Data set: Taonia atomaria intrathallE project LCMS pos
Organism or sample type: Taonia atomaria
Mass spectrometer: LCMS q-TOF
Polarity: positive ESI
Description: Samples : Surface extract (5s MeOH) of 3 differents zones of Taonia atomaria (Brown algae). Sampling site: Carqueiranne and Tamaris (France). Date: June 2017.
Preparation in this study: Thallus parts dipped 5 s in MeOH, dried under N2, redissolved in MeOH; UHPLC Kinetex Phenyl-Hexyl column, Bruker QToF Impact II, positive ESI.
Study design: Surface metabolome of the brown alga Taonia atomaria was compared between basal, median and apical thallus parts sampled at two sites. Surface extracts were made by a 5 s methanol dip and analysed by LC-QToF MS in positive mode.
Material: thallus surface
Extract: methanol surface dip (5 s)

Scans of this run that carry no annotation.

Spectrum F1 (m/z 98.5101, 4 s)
strong (>30%): 97.0071
medium (5-30%): 60.9856 78.9969

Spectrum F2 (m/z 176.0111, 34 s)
strong (>30%): 97.0077 106.9917 116.9761 125.0023 148.0181
medium (5-30%): 78.9970 88.9811 120.0231 130.0084 152.9965 158.0021 176.0122
weak (<5%): 63.0019 97.9690 134.9862 143.0128

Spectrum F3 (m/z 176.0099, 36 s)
strong (>30%): 97.0076 106.9918 116.9761 125.0025 148.0186
medium (5-30%): 72.9864 78.9970 97.9687 120.0236 130.0078 134.9870 152.9972 176.0133
weak (<5%): 63.0020 143.0129 158.0022

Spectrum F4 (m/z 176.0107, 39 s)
strong (>30%): 78.9971 97.0079 106.9918 110.0085 116.9762 125.0026 128.0192 146.0298 148.0188
medium (5-30%): 63.0020 72.9863 86.9923 88.9818 100.0248 105.0033 111.0098 112.0063 114.9876 118.0349 120.0238 123.0139 129.0203 130.0078 130.0164 132.9980 147.0313 151.0092 152.9972 169.0460 176.0132
weak (<5%): 68.9817 82.0136 120.0317 134.0000 134.9863 158.0025

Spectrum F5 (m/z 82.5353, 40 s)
strong (>30%): 80.0341
medium (5-30%): 71.0290 78.0326 78.0365 81.0332
weak (<5%): 79.0063

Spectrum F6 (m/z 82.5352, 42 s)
strong (>30%): 71.0292 80.0346
medium (5-30%): 58.9980 72.0271 77.0083 78.0330 81.0335

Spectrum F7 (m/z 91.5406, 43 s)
strong (>30%): 71.0291 80.0345
medium (5-30%): 58.9978 62.0238 81.0334 82.0139 89.0400

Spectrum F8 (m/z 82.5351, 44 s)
strong (>30%): 80.0341
medium (5-30%): 71.0289 78.0323 81.0340
weak (<5%): 69.0289

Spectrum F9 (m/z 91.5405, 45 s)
strong (>30%): 80.0343
medium (5-30%): 71.0292 89.0397
weak (<5%): 81.0330

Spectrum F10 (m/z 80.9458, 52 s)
strong (>30%): 63.9977 79.0210
medium (5-30%): 46.9954 61.0103 62.0190 62.9903 63.0063 80.9484
weak (<5%): 79.0119

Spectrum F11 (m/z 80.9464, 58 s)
strong (>30%): 63.9976 79.0211
medium (5-30%): 46.9950 61.0104 62.0188 65.9939 80.9483
weak (<5%): 62.9902 64.9995

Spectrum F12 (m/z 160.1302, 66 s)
strong (>30%): 58.0649 59.0729 60.0807 160.1334
medium (5-30%): 55.0539 59.0485 80.9483 82.9450 88.0756 99.9795 103.0392 110.0081 123.0130 136.0002 146.0303 158.1173 158.1532
weak (<5%): 57.0333 101.9769 128.0192 137.0298 137.9986

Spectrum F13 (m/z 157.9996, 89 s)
strong (>30%): 58.0651 80.9473 136.0007
medium (5-30%): 57.0692 57.0741 58.9541 60.0813 62.9808 67.0546 70.0646 72.0798 82.9445 84.9606 85.0668 88.0757 90.9465 99.9792 108.9570 110.0081 112.9841 113.0354 114.9830 117.9902 118.0351 121.9565 123.0145 125.0015 131.9739 137.0047 137.0282 137.9976 138.0410 140.1497 146.0302 148.0195 156.0830

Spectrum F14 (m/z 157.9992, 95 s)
strong (>30%): 58.0650 99.9801 136.0009
medium (5-30%): 53.0385 56.9414 56.9650 57.0702 59.0488 59.0686 60.0799 62.9807 67.0520 72.0813 80.9466 82.9449 84.9609 85.0654 90.9463 95.0496 97.0642 101.9764 102.0909 110.0088 113.9646 115.0238 117.9903 118.0359 119.9892 123.0135 128.0197 137.0018 137.9984 138.9916 142.0352 146.0298 156.0915

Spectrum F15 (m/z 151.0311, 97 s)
strong (>30%): 97.0080 123.0137 146.0299
medium (5-30%): 78.9977 86.9927 87.0036 90.9468 96.0098 99.0038 105.0033 106.9917 110.0094 110.0200 111.0188 113.9646 114.9877 116.9764 118.0349 120.0251 122.0195 124.0152 125.0029 128.0200 132.9981 147.0317 148.0289
weak (<5%): 100.0237 106.0137 131.9753 142.0520

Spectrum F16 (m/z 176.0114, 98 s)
strong (>30%): 97.0077 106.9918 116.9763 125.0022 148.0183
medium (5-30%): 72.9861 78.9971 88.9809 110.0088 118.0353 120.0231 123.0138 128.0193 130.0090 134.9865 146.0301 151.0088 152.9973 169.0457 176.0129
weak (<5%): 114.9871 129.0202 158.0022

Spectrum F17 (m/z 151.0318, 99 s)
strong (>30%): 97.0089 123.0140 146.0304
medium (5-30%): 55.0170 56.9644 67.0539 72.9375 78.9970 86.9924 87.0038 90.9474 96.0091 105.0034 105.0133 106.0154 106.9916 110.0092 111.0217 113.9636 114.9871 116.9762 118.0343 120.0228 122.0186 124.0155 125.0025 125.0099 128.0200 132.9981 135.9998 139.0175 147.0309 148.0273
weak (<5%): 69.0345 108.9569 119.0353

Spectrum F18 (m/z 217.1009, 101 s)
strong (>30%): 106.9920 116.9765 125.0025 158.0030 176.0144 217.1049
medium (5-30%): 71.0128 75.0439 80.9477 82.9447 84.9602 90.9032 97.0080 103.0391 105.9373 119.0885 128.9517 131.0340 131.0848 131.9434 133.9284 143.0134 145.1000 146.9622 148.0199 151.9383 152.9982 154.9630 167.9524 167.9704 169.9501 177.9556 190.9668 200.0343 203.9219 210.9877

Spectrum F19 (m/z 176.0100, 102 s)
strong (>30%): 97.0078 106.9919 116.9761 125.0023 148.0184
medium (5-30%): 78.9972 88.9806 110.0083 118.0347 120.0235 123.0138 128.0190 130.0075 146.0299 151.0086 152.9970 176.0135
weak (<5%): 114.9865 131.9737 143.0130

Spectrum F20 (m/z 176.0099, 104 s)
strong (>30%): 97.0075 106.9918 116.9761 125.0025 148.0184
medium (5-30%): 72.9863 78.9967 110.0083 118.0355 120.0235 123.0139 128.0184 130.0076 143.0127 146.0296 151.0097
weak (<5%): 88.9807 114.9880 176.0132

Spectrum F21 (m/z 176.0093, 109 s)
strong (>30%): 97.0077 106.9919 116.9762 125.0027 148.0188
medium (5-30%): 78.9974 110.0085 118.0351 120.0234 123.0142 128.0201 130.0081 146.0301 151.0090 152.9970 158.0021
weak (<5%): 72.9869 88.9813

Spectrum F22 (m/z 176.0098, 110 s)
strong (>30%): 97.0079 106.9920 116.9761 125.0021 148.0184
medium (5-30%): 78.9971 110.0086 118.0348 120.0238 123.0135 128.0190 130.0079 146.0291 158.0027 176.0132
weak (<5%): 72.9861 88.9818 134.9869 143.0130 147.0308 152.9968 171.0347

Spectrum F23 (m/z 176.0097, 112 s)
strong (>30%): 97.0075 106.9917 116.9763 125.0020 148.0186
medium (5-30%): 78.9970 110.0088 118.0350 120.0230 123.0131 130.0069 143.0132 146.0291 158.0019
weak (<5%): 88.9813 128.0197 139.0184 143.0397 176.0132

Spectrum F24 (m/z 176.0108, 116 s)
strong (>30%): 97.0077 106.9918 116.9762 125.0022 148.0183
medium (5-30%): 78.9969 110.0091 118.0348 120.0234 123.0128 128.0188 130.0077 143.0127 146.0297 152.9965 176.0133
weak (<5%): 72.9867 88.9811 158.0033 169.0461

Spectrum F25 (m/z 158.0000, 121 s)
strong (>30%): 58.0650 97.9689
medium (5-30%): 55.0543 56.0495 56.9426 56.9648 70.0653 78.9963 83.0493 84.9605 85.0654 93.0703 97.0067 97.9912 99.9793 100.0750 100.9329 102.0910 106.9933 107.0026 108.9569 110.0703 116.0779 117.0324 117.9905 118.0353 118.9452 120.9803 123.0144 125.0021 126.9682 131.9737 136.0009 137.9899 137.9995 154.9637

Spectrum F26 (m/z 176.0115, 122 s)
strong (>30%): 97.0080 106.9919 116.9763 125.0025 148.0185
medium (5-30%): 72.9860 78.9971 88.9818 110.0086 118.0354 120.0236 123.0135 128.0191 130.0081 134.9865 146.0292 152.9973 158.0026 176.0133
weak (<5%): 143.0130 151.0084

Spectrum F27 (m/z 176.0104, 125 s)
strong (>30%): 97.0077 106.9919 116.9764 125.0024 148.0185
medium (5-30%): 72.9861 78.9970 110.0082 120.0236 128.0191 130.0078 143.0127 146.0302 158.0034 176.0135
weak (<5%): 88.9813 123.0141 134.9865 171.0347

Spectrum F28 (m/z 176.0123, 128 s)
strong (>30%): 97.0080 106.9920 116.9765 125.0028 148.0188
medium (5-30%): 72.9869 78.9971 88.9810 110.0090 118.0350 120.0245 128.0196 130.0088 146.0311 152.9978 158.0029 176.0141
weak (<5%): 63.0022 123.0135 143.0135 151.0092

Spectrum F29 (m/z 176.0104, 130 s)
strong (>30%): 97.0078 106.9919 116.9764 125.0025 148.0185
medium (5-30%): 78.9969 120.0237 123.0133 128.0190 130.0087 134.9870 143.0129 146.0297 152.9973 176.0138
weak (<5%): 72.9861 110.0093 158.0024

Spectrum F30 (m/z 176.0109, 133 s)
strong (>30%): 97.0078 106.9920 116.9764 125.0023 148.0185
medium (5-30%): 72.9863 78.9972 120.0238 130.0080 146.0295 152.9977 176.0126
weak (<5%): 110.0085 123.0134 128.0187 134.9871 143.0123 158.0037

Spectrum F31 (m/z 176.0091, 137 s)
strong (>30%): 97.0078 106.9919 116.9763 125.0023 148.0184
medium (5-30%): 78.9970 120.0235 130.0076 146.0296 152.9966
weak (<5%): 88.9816 110.0091 118.0348 134.9866 143.0128 158.0027

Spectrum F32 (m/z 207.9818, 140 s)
strong (>30%): 83.0495 84.9599 123.0807 138.9913 156.9734 174.9847 184.9692
medium (5-30%): 55.0538 69.0333 69.0689 72.9375 79.0546 81.0702 93.0694 95.0854 97.9690 102.9716 107.0858 122.1044 124.0841 125.0014 125.9602 125.9870 131.9745 138.1341 138.9641 146.9314 147.0633 147.1167 151.1127 159.9674 162.0066 166.9598 185.9684 189.1627 198.0005

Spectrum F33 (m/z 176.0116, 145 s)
strong (>30%): 97.0076 106.9919 116.9761 125.0025 148.0183
medium (5-30%): 72.9860 78.9970 120.0236 130.0081 134.9868 143.0129 152.9984 158.0025 176.0141
weak (<5%): 146.0294

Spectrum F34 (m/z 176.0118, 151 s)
strong (>30%): 97.0080 106.9919 116.9761 125.0024 148.0184
medium (5-30%): 78.9972 120.0236 130.0076 152.9985 176.0134
weak (<5%): 72.9861 110.0085 158.0035

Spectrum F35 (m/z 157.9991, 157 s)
strong (>30%): 56.9645 58.0654 84.9599 125.0027
medium (5-30%): 45.0344 55.0184 56.9423 69.0775 72.0807 78.9957 83.0487 84.0446 85.0648 90.9470 97.0080 97.9682 99.9787 102.9244 106.9932 108.9579 113.9634 116.9764 117.0697 118.0401 118.9412 120.0223 120.9813 123.1184 131.9738 133.9743 138.9901 143.0389 148.0182 149.9845 154.9624 154.9905

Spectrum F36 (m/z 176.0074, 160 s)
strong (>30%): 97.0079 106.9920 116.9761 125.0025 148.0184
medium (5-30%): 72.9866 78.9970 88.9818 120.0234 130.0076 152.9976
weak (<5%): 63.0021 134.9866 143.0128 146.0310 158.0034

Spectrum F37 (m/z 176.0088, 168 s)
strong (>30%): 97.0079 106.9919 116.9763 125.0026 148.0186
medium (5-30%): 72.9863 78.9970 88.9815 120.0235 130.0080 134.9865 152.9975
weak (<5%): 63.0021 143.0129 158.0026

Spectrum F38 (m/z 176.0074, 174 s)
strong (>30%): 78.9971 97.0080 106.9920 116.9762 125.0028 148.0189
medium (5-30%): 63.0020 72.9866 88.9813 120.0237 130.0076 134.9872 143.0133 152.9974 158.0028
weak (<5%): 97.9686

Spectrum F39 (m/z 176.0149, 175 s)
strong (>30%): 97.0078 106.9919 116.9764 125.0026 148.0189
medium (5-30%): 63.0024 72.9864 78.9968 88.9811 120.0238 130.0083 143.0132 152.9982 158.0033 176.0140
weak (<5%): 134.9879

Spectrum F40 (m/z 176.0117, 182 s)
strong (>30%): 97.0077 106.9920 116.9763 125.0023 148.0183
medium (5-30%): 78.9972 88.9813 120.0234 130.0077 143.0131 152.9967 158.0035 176.0136
weak (<5%): 72.9867 134.9864 146.0301
